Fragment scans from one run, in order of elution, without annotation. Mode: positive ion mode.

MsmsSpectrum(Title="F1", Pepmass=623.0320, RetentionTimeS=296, m_z=[269.9226, 287.9320, 289.9290, 290.9151, 291.9245, 329.9484, 331.9434, 351.9503, 353.9462, 373.9576, 393.9624, 395.9586, 413.9711, 415.9649, 455.9825, 457.9781, 475.9900, 477.9860, 540.0040, 541.0073, 558.0153, 623.0319], int=[40, 41, 62, 45, 41, 38, 111, 69, 37, 37, 205, 38, 137, 123, 178, 60, 204, 335, 872, 109, 303, 1000])

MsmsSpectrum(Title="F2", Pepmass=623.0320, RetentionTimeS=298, m_z=[269.9218, 289.9288, 331.9422, 351.9498, 353.9454, 373.9557, 393.9625, 413.9702, 415.9664, 455.9818, 457.9790, 475.9892, 477.9857, 478.9869, 540.0040, 541.0064, 558.0154, 559.0182, 623.0320], int=[48, 69, 92, 82, 48, 39, 188, 136, 106, 167, 59, 184, 353, 37, 885, 103, 318, 39, 1000])

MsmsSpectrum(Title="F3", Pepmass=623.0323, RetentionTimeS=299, m_z=[289.9307, 290.9147, 329.9472, 331.9427, 333.9372, 351.9494, 353.9469, 373.9561, 393.9616, 413.9702, 415.9652, 455.9832, 457.9782, 475.9889, 477.9851, 540.0037, 541.0062, 558.0153, 559.0192, 623.0318], int=[66, 42, 44, 91, 45, 90, 47, 45, 222, 113, 126, 181, 58, 234, 373, 911, 103, 308, 41, 1000])

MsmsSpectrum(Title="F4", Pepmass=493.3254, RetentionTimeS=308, m_z=[123.0841, 161.1069, 175.1246, 203.1595, 235.1118, 251.1059, 491.3056, 493.3251], int=[41, 39, 35, 51, 45, 46, 76, 1000])

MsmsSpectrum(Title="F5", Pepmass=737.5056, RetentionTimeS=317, m_z=[184.0511, 343.2097, 437.1878, 735.4610, 737.5051], int=[9, 8, 8, 7, 1000])

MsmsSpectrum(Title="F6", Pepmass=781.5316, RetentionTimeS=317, m_z=[317.1906, 321.2266, 481.3142, 482.2888, 484.3074, 485.3190, 779.4793, 781.5324], int=[8, 13, 13, 7, 7, 5, 5, 1000])

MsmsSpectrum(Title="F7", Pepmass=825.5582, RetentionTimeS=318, m_z=[89.0224, 147.0144, 184.0519, 227.1047, 271.1609, 313.2569, 337.2187, 483.3687, 525.3206, 530.2911, 822.5513, 823.5613, 825.5597], int=[10, 7, 57, 9, 7, 13, 9, 7, 7, 7, 11, 11, 1000])

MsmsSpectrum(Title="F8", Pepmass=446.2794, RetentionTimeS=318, m_z=[95.0502, 133.0580, 144.0514, 145.0787, 149.1084, 161.0703, 161.1082, 163.0878, 166.0661, 175.1265, 177.0913, 189.1423, 191.1559, 409.3037, 443.3326, 444.2954, 446.2796], int=[69, 90, 25, 33, 24, 26, 29, 25, 51, 27, 42, 42, 29, 34, 29, 26, 1000])

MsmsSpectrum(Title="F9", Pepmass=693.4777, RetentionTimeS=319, m_z=[184.0488, 691.4329, 693.4779], int=[10, 5, 1000])

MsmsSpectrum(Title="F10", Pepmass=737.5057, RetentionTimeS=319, m_z=[184.0509, 343.2057, 735.4689, 737.5051], int=[10, 5, 7, 1000])

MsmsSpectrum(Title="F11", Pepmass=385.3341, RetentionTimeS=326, m_z=[83.0482, 84.0092, 85.0054, 95.0505, 96.0466, 97.0325, 97.0685, 101.0383, 103.0175, 107.0509, 109.0694, 121.0704, 123.0884, 130.0207, 148.0352, 149.1046, 151.1207, 254.2730, 268.2837, 269.2878, 275.2639, 282.2981, 292.2885, 293.2750, 294.2701, 310.2976, 311.2980, 324.3181, 325.3029, 367.3174, 385.3352], int=[75, 48, 65, 162, 94, 87, 81, 97, 151, 69, 197, 88, 120, 190, 160, 130, 57, 52, 1000, 208, 60, 77, 383, 144, 50, 819, 310, 49, 62, 55, 385])

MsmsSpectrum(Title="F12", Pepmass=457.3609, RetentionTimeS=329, m_z=[95.0517, 107.0531, 109.0701, 121.0722, 123.0866, 125.0663, 133.0719, 135.0881, 137.1055, 147.0894, 149.0700, 149.1091, 159.0897, 161.1080, 163.0855, 171.0929, 173.1108, 175.1244, 177.1389, 187.0898, 187.1260, 189.1433, 191.1565, 201.1414, 203.1582, 207.1513, 213.1461, 217.1364, 221.1732, 231.1563, 235.1532, 303.2165, 437.3380, 439.3497, 455.3456, 457.3622], int=[234, 149, 143, 249, 100, 87, 178, 218, 94, 133, 315, 128, 124, 178, 93, 94, 113, 294, 131, 101, 118, 397, 151, 145, 192, 153, 109, 94, 114, 89, 118, 99, 80, 93, 1000, 675])

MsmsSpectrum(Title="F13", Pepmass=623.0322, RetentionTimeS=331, m_z=[269.9224, 289.9293, 331.9430, 351.9493, 353.9465, 393.9626, 413.9701, 415.9655, 455.9828, 457.9778, 475.9880, 477.9851, 478.9846, 540.0037, 541.0067, 558.0161, 559.0178, 623.0321], int=[49, 70, 131, 90, 51, 213, 114, 108, 178, 52, 207, 341, 38, 934, 92, 309, 37, 1000])

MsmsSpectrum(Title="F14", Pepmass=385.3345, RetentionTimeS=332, m_z=[69.0307, 81.0325, 82.0280, 83.0479, 93.0353, 95.0509, 96.0483, 97.0307, 97.0677, 98.0330, 100.0437, 101.0371, 103.0174, 107.0520, 109.0690, 111.0481, 111.0849, 114.0228, 121.0710, 123.0872, 135.0880, 149.1055, 163.1242, 268.2850, 269.2872, 275.2570, 282.3040, 292.2859, 293.2698, 294.2710, 310.2979, 311.2965, 312.3036, 324.3121, 325.3028, 385.3348], int=[45, 54, 26, 82, 50, 116, 59, 149, 111, 22, 34, 27, 71, 57, 154, 22, 43, 36, 88, 45, 44, 102, 21, 1000, 148, 50, 62, 281, 64, 42, 552, 208, 39, 24, 35, 218])

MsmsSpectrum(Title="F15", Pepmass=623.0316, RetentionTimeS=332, m_z=[287.9342, 289.9296, 290.9164, 331.9434, 351.9492, 353.9453, 393.9626, 413.9693, 415.9650, 455.9817, 457.9762, 475.9898, 477.9843, 540.0032, 541.0057, 558.0141, 623.0318], int=[37, 46, 41, 93, 69, 36, 168, 112, 131, 152, 59, 193, 323, 827, 102, 286, 1000])

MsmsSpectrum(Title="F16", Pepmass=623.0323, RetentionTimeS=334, m_z=[125.9618, 269.9221, 287.9336, 289.9295, 290.9142, 329.9463, 331.9432, 333.9370, 351.9489, 353.9446, 373.9557, 393.9626, 413.9694, 415.9666, 455.9822, 457.9785, 475.9884, 477.9846, 478.9851, 540.0037, 541.0068, 558.0144, 559.0181, 623.0319], int=[40, 43, 41, 66, 37, 37, 118, 36, 81, 43, 38, 201, 124, 114, 172, 59, 191, 328, 37, 868, 111, 296, 39, 1000])

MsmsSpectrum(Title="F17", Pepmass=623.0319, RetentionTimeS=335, m_z=[125.9612, 289.9308, 290.9151, 291.9256, 329.9472, 331.9415, 333.9391, 351.9503, 353.9475, 373.9552, 393.9628, 395.9600, 413.9708, 415.9653, 455.9816, 457.9773, 475.9882, 477.9854, 478.9783, 540.0038, 541.0060, 558.0139, 559.0162, 623.0314], int=[36, 51, 44, 46, 41, 101, 41, 96, 54, 44, 225, 44, 140, 120, 184, 72, 194, 357, 37, 943, 97, 305, 35, 1000])

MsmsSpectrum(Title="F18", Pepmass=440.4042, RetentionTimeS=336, m_z=[81.0328, 85.0289, 95.0514, 102.0585, 107.0518, 121.0721, 123.0886, 131.0562, 133.0703, 135.0872, 137.1024, 145.0737, 147.0907, 149.1051, 157.0759, 159.0555, 159.0895, 161.1081, 175.1244, 185.1116, 187.1253, 189.1443, 197.0551, 203.1235, 211.1255, 215.1647, 245.1358, 255.1924, 283.2500, 284.2532, 299.2250, 300.2751, 340.3116, 341.3141, 423.3195, 440.4010], int=[51, 82, 140, 191, 95, 64, 63, 90, 70, 146, 107, 70, 87, 59, 68, 55, 65, 105, 53, 53, 87, 69, 48, 51, 47, 56, 56, 62, 764, 169, 74, 112, 1000, 318, 92, 615])

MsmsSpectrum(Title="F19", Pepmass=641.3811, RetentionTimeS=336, m_z=[139.0481, 147.0899, 165.1017, 187.0163, 293.2012, 435.2119, 436.2177, 465.1873, 466.2006, 475.2140, 477.3242, 479.2119, 480.2101, 491.2480, 506.1988, 507.2369, 508.2363, 517.2189, 518.2300, 535.2369, 536.2326, 551.1995, 552.2330, 553.2361, 561.2305, 562.2080, 579.2243, 580.2290, 581.2385, 593.2464, 594.2496, 595.2617, 621.2335, 622.2448, 639.2432, 641.3857], int=[61, 60, 61, 189, 56, 65, 58, 74, 66, 60, 57, 113, 125, 68, 106, 85, 64, 233, 65, 244, 208, 145, 709, 181, 74, 122, 326, 257, 74, 58, 56, 73, 340, 178, 1000, 726])

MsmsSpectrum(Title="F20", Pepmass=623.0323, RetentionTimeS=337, m_z=[125.9623, 147.0177, 269.9223, 289.9310, 290.9147, 291.9232, 329.9483, 331.9423, 333.9394, 351.9507, 353.9436, 373.9552, 393.9633, 413.9696, 415.9661, 455.9814, 457.9783, 475.9889, 477.9848, 478.9873, 540.0042, 541.0043, 545.2182, 546.2209, 558.0146, 559.0155, 573.2142, 605.2393, 606.2423, 623.0312], int=[40, 41, 43, 56, 43, 39, 39, 111, 39, 76, 45, 41, 200, 128, 128, 181, 60, 205, 360, 41, 909, 93, 143, 57, 314, 42, 55, 137, 52, 1000])

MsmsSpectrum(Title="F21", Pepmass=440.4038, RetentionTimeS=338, m_z=[81.0342, 85.0275, 95.0528, 102.0583, 105.0361, 109.0704, 111.0856, 121.0709, 123.0864, 133.0732, 137.1056, 145.0748, 147.0901, 149.1074, 157.0771, 161.1109, 171.0909, 175.1292, 179.1201, 189.1380, 199.1300, 201.1444, 205.1390, 213.1479, 215.1222, 217.1029, 217.1438, 225.1416, 239.1221, 253.1771, 283.2494, 284.2516, 300.2753, 340.3108, 341.3131, 440.4032], int=[96, 89, 183, 168, 62, 128, 76, 83, 88, 122, 69, 186, 72, 63, 62, 103, 63, 89, 67, 68, 89, 90, 74, 62, 62, 57, 57, 73, 63, 59, 912, 172, 174, 1000, 382, 530])

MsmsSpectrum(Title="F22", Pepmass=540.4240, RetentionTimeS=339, m_z=[102.0574, 123.0870, 124.0855, 256.2478, 283.2501, 284.2523, 300.2770, 340.3106, 341.3146, 342.3138, 366.3307, 481.2881, 538.3171, 540.4225], int=[60, 169, 28, 37, 375, 56, 41, 1000, 276, 31, 43, 36, 20, 208])

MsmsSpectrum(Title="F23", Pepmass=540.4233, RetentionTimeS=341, m_z=[82.9082, 84.0444, 102.0591, 123.0863, 256.2449, 283.2502, 284.2508, 300.2709, 340.3114, 341.3122, 343.2139, 366.3350, 367.3448, 497.2761, 538.3281, 540.4217], int=[28, 24, 117, 166, 27, 336, 105, 36, 1000, 182, 32, 50, 31, 37, 46, 224])

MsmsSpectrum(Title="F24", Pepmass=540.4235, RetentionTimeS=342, m_z=[95.0513, 102.0567, 123.0853, 124.0885, 256.2521, 283.2463, 284.2538, 340.3104, 341.3113, 366.3255, 439.2776, 479.3443, 497.2755, 498.2776, 537.3419, 537.3810, 538.3823, 540.4220], int=[48, 93, 154, 43, 48, 284, 106, 1000, 304, 57, 40, 76, 111, 43, 43, 38, 57, 284])

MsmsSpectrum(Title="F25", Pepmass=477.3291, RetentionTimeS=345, m_z=[95.0536, 109.0687, 121.0706, 133.0727, 135.0869, 145.0808, 149.1062, 155.0422, 159.0903, 165.0649, 171.0957, 191.1550, 199.1253, 201.1453, 251.0301, 307.1002, 308.0998, 353.1982, 363.1622, 364.1633, 371.2103, 372.2069, 387.3226, 433.3342, 475.2941, 475.3258, 477.3298], int=[46, 49, 73, 47, 80, 59, 38, 75, 38, 59, 47, 43, 56, 43, 348, 252, 73, 60, 84, 73, 135, 42, 46, 44, 79, 114, 1000])

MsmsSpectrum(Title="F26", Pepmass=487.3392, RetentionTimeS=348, m_z=[95.0499, 109.0337, 133.0726, 135.0884, 137.1035, 149.0699, 179.0806, 191.1547, 219.1195, 231.1587, 285.1726, 331.1762, 333.1939, 340.2630, 353.2707, 359.2106, 381.2744, 381.3059, 382.3098, 409.3022, 423.3188, 424.3217, 427.3181, 441.3311, 469.3265, 470.3301, 471.3376, 485.1086, 485.3243], int=[30, 20, 24, 28, 42, 28, 21, 20, 35, 29, 26, 44, 26, 36, 25, 29, 31, 84, 23, 22, 339, 98, 46, 35, 1000, 338, 74, 171, 44])

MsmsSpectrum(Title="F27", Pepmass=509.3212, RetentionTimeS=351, m_z=[256.2475, 283.2512, 362.2529, 449.2972, 491.3056, 492.3105, 506.4157, 507.2549, 507.3064, 509.3206], int=[25, 26, 38, 26, 38, 29, 44, 22, 74, 1000])

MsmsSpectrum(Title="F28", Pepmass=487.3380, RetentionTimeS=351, m_z=[95.0506, 111.0860, 119.0536, 121.0695, 135.0895, 149.0694, 161.1055, 163.1230, 189.1438, 203.0880, 205.1776, 217.1405, 221.1042, 229.1003, 243.1229, 271.1473, 285.1723, 287.1866, 299.1808, 331.1738, 333.1945, 359.2089, 381.3059, 382.2966, 409.3024, 423.3175, 424.3194, 425.3325, 427.3146, 441.3299, 469.3278, 470.3305, 471.3342, 485.1042, 485.3159, 485.3508], int=[39, 53, 32, 51, 37, 34, 31, 36, 37, 43, 35, 32, 37, 35, 35, 35, 58, 37, 38, 43, 58, 55, 66, 33, 34, 378, 93, 92, 92, 33, 1000, 357, 95, 37, 47, 66])

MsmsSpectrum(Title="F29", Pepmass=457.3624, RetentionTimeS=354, m_z=[93.0357, 95.0511, 107.0520, 109.0693, 119.0537, 121.0705, 123.0865, 133.0727, 135.0881, 147.0895, 149.1058, 161.1078, 163.1238, 164.1268, 175.1243, 177.1395, 187.1238, 189.1418, 190.1437, 191.1563, 201.1434, 203.1580, 204.1598, 205.1373, 205.1717, 207.1549, 217.1738, 229.1743, 231.1907, 233.1725, 297.2461, 315.2567, 393.3432, 411.3542, 412.3607, 439.3486], int=[92, 339, 225, 230, 224, 340, 137, 283, 315, 173, 371, 167, 1000, 96, 208, 239, 169, 483, 106, 281, 166, 807, 157, 84, 90, 114, 142, 101, 255, 85, 165, 173, 146, 865, 312, 95])

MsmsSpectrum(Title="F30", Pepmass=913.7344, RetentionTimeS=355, m_z=[107.0539, 109.0705, 121.0703, 135.0874, 149.1037, 161.1070, 163.1245, 175.1254, 177.1399, 187.1257, 189.1401, 191.1576, 192.1618, 201.1416, 203.1581, 204.1639, 205.1740, 207.1562, 217.1763, 221.1728, 231.1955, 235.1529, 247.1519, 249.1679, 250.1709, 275.1859, 297.2429, 393.3438, 394.3472, 411.3549, 412.3581, 439.3505, 440.3549, 441.3593, 457.3618, 458.3638], int=[22, 28, 36, 38, 30, 25, 115, 29, 47, 33, 93, 866, 106, 21, 382, 57, 123, 69, 70, 55, 61, 54, 53, 319, 46, 27, 29, 128, 47, 988, 310, 1000, 273, 33, 97, 39])

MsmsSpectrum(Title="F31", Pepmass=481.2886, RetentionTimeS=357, m_z=[168.0411, 355.2152, 356.2163, 357.2201, 373.2281, 383.3195, 479.3160, 479.3439, 481.2875], int=[38, 466, 88, 15, 21, 30, 45, 52, 1000])

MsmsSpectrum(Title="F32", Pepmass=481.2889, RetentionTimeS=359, m_z=[123.0866, 140.0432, 153.0649, 168.0411, 355.2145, 356.2182, 357.2195, 373.2257, 374.2270, 383.3194, 384.3311, 479.3049, 479.3419, 481.2888], int=[12, 39, 13, 99, 491, 108, 11, 29, 17, 22, 12, 61, 62, 1000])

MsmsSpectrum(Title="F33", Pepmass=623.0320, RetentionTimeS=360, m_z=[269.9211, 287.9337, 289.9293, 290.9132, 291.9250, 329.9462, 331.9432, 333.9396, 351.9507, 353.9458, 373.9532, 393.9625, 395.9579, 413.9707, 415.9652, 455.9822, 457.9783, 466.2305, 475.9890, 477.9844, 521.2495, 538.2537, 539.2585, 540.0038, 541.0079, 558.0148, 559.0152, 565.2458, 566.2496, 581.2766, 623.0317], int=[47, 45, 60, 50, 41, 37, 112, 36, 90, 41, 51, 207, 41, 159, 127, 190, 71, 39, 211, 355, 46, 141, 40, 964, 126, 295, 38, 120, 52, 36, 1000])

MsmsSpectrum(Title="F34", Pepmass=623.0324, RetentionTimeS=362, m_z=[289.9281, 290.9130, 291.9247, 331.9420, 351.9497, 353.9458, 393.9632, 413.9695, 415.9649, 455.9811, 457.9783, 475.9889, 477.9850, 538.2553, 540.0042, 541.0075, 558.0146, 565.2438, 623.0316], int=[49, 42, 43, 89, 67, 45, 172, 126, 119, 162, 46, 186, 363, 39, 922, 94, 306, 40, 1000])

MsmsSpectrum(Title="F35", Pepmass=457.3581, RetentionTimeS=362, m_z=[95.0499, 107.0539, 109.0695, 119.0543, 121.0696, 123.0853, 133.0726, 135.0890, 137.1035, 147.0884, 149.0696, 149.1050, 159.0906, 161.1080, 163.1239, 165.0668, 173.1093, 174.1142, 175.1255, 177.1401, 187.1255, 189.1421, 191.1561, 193.1041, 201.1411, 213.1432, 215.1218, 369.3094, 403.3268, 411.3166, 421.3398, 422.3418, 437.3335, 439.3114, 439.3496, 455.3462], int=[118, 82, 127, 55, 68, 82, 52, 122, 83, 78, 96, 105, 64, 101, 72, 248, 117, 46, 95, 70, 47, 116, 47, 95, 46, 56, 82, 59, 73, 78, 386, 181, 187, 140, 184, 1000])

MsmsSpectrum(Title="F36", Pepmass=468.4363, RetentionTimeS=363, m_z=[85.0285, 95.0503, 102.0585, 109.0669, 123.0866, 124.0887, 135.0511, 135.0850, 147.0883, 149.1045, 159.0909, 163.0894, 163.1211, 191.1574, 217.1433, 219.0870, 219.1899, 311.2837, 312.2860, 328.3093, 368.3437, 369.3477, 370.3458, 381.3196, 435.3236, 447.2766, 450.4342, 451.3103, 453.3335, 454.3306, 465.2868, 465.3286, 466.3295, 468.4380], int=[82, 74, 145, 38, 60, 28, 24, 24, 33, 26, 39, 25, 24, 25, 34, 24, 27, 588, 237, 163, 1000, 318, 28, 23, 43, 29, 23, 24, 272, 79, 30, 27, 80, 547])

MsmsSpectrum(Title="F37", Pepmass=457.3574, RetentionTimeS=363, m_z=[95.0498, 107.0535, 109.0689, 121.0725, 133.0721, 135.0891, 137.1053, 147.0899, 149.1090, 163.1231, 165.1008, 173.1067, 175.1227, 187.1250, 189.1418, 191.0851, 191.1579, 197.1121, 201.1431, 203.1588, 217.1379, 257.1761, 367.2949, 383.3207, 393.3080, 403.3271, 411.3212, 421.3394, 422.3413, 437.3349, 438.3418, 439.3151, 439.3497, 440.3227, 440.3524, 455.3461], int=[80, 55, 100, 159, 167, 72, 100, 74, 49, 61, 78, 79, 47, 82, 75, 59, 51, 53, 64, 78, 75, 53, 56, 49, 57, 76, 81, 299, 160, 180, 107, 161, 191, 68, 62, 1000])

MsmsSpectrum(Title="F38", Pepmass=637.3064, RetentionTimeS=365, m_z=[147.0906, 239.0290, 295.0942, 337.0131, 338.0171, 393.0782, 394.0816, 469.1136, 470.1129, 525.1771, 526.1818, 559.2310, 581.2416, 582.2460, 583.2464, 619.2603, 635.2866, 637.3053], int=[64, 75, 23, 345, 36, 385, 78, 84, 23, 391, 122, 39, 1000, 326, 63, 21, 22, 290])

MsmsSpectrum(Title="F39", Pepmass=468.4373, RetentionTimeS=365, m_z=[69.0301, 81.0330, 83.0504, 95.0503, 102.0599, 103.0632, 107.0530, 109.0686, 111.0852, 121.0715, 123.0890, 133.0715, 135.0881, 149.0683, 149.1039, 151.1214, 163.0867, 163.1232, 175.1238, 195.0772, 205.1728, 219.1918, 311.2816, 312.2848, 328.3083, 329.3097, 368.3436, 369.3478, 370.3556, 411.3190, 435.3182, 451.3389, 453.3311, 454.3349, 465.3268, 468.4378], int=[44, 78, 45, 49, 88, 39, 71, 49, 65, 65, 75, 58, 72, 42, 61, 72, 58, 82, 87, 53, 52, 143, 660, 225, 124, 77, 1000, 251, 54, 70, 91, 45, 359, 81, 44, 486])

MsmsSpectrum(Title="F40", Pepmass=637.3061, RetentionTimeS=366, m_z=[147.0902, 189.1414, 239.0300, 295.0936, 337.0134, 338.0155, 393.0788, 394.0817, 469.1112, 470.1183, 525.1781, 526.1812, 581.2417, 582.2448, 583.2485, 637.3061], int=[85, 20, 59, 22, 419, 45, 411, 67, 91, 28, 400, 119, 1000, 349, 63, 271])

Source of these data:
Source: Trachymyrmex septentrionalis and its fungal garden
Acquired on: impact HD
Latitude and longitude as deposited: 39.69 N, 74.55 W
Material: fungus garden
Extract: dichloromethane:methanol 2:1
Title: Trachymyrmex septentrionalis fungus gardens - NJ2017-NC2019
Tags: Trachymyrmex septentrionalis, Fungus garden, Fungus-growing ants
